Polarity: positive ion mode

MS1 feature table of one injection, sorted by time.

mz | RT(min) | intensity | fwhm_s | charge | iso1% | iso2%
141.978 | 13.90 | 4.5e1 | 5 | - | - | -
113.013 | 13.90 | 3.6e1 | 79 | - | - | -
429.313 | 13.90 | 2.6e1 | 6 | - | - | -
341.257 | 13.90 | 1.8e1 | 5 | - | - | -
145.953 | 13.91 | 3.3e1 | 9 | - | - | -
223.984 | 13.91 | 3.1e1 | 5 | - | - | -
110.015 | 13.91 | 2.0e1 | 23 | - | - | -
355.274 | 13.92 | 1.7e1 | 3 | - | - | -
157.080 | 13.93 | 2.4e1 | 7 | - | - | -
140.991 | 13.94 | 4.5e1 | 12 | - | - | -
138.973 | 13.94 | 1.9e1 | 4 | - | - | -
154.963 | 13.94 | 1.7e1 | 15 | - | - | -
158.958 | 13.95 | 2.5e1 | 21 | - | - | -
100.009 | 13.97 | 1.9e1 | 8 | - | - | -
143.956 | 13.98 | 6.2e1 | 30 | - | - | -
457.226 | 13.98 | 1.8e1 | 5 | - | - | -
184.982 | 13.99 | 7.0e1 | 19 | - | - | -
113.015 | 13.99 | 2.9e1 | 4 | - | - | -
337.270 | 13.99 | 2.3e1 | 5 | - | - | -
243.880 | 14.00 | 4.6e1 | 10 | - | - | -
142.991 | 14.02 | 2.1e1 | 6 | - | - | -
663.454 | 14.02 | 2.0e1 | 7 | - | - | -
284.910 | 14.02 | 1.7e1 | 5 | - | - | -
182.960 | 14.03 | 5.2e1 | 15 | - | - | -
707.465 | 14.03 | 1.8e1 | 3 | - | - | -
117.958 | 14.03 | 1.8e1 | 15 | - | - | -
101.067 | 14.04 | 1.9e1 | 2 | - | - | -
186.974 | 14.05 | 3.3e1 | 9 | - | - | -
138.972 | 14.05 | 2.2e1 | 8 | - | - | -
241.881 | 14.05 | 1.8e1 | 5 | - | - | -
485.096 | 14.06 | 2.9e1 | 5 | - | - | -
184.982 | 14.08 | 6.5e1 | 13 | - | - | -
145.953 | 14.08 | 3.1e1 | 8 | - | - | -
142.987 | 14.08 | 2.8e1 | 25 | - | - | -
352.314 | 14.08 | 2.0e1 | 4 | - | - | -
111.519 | 14.09 | 5.8e1 | 4 | - | - | -
140.995 | 14.09 | 4.5e1 | 7 | - | - | -
284.916 | 14.09 | 1.9e1 | 4 | - | - | -
399.301 | 14.09 | 1.7e1 | 6 | - | - | -
115.961 | 14.10 | 3.0e1 | 30 | - | - | -
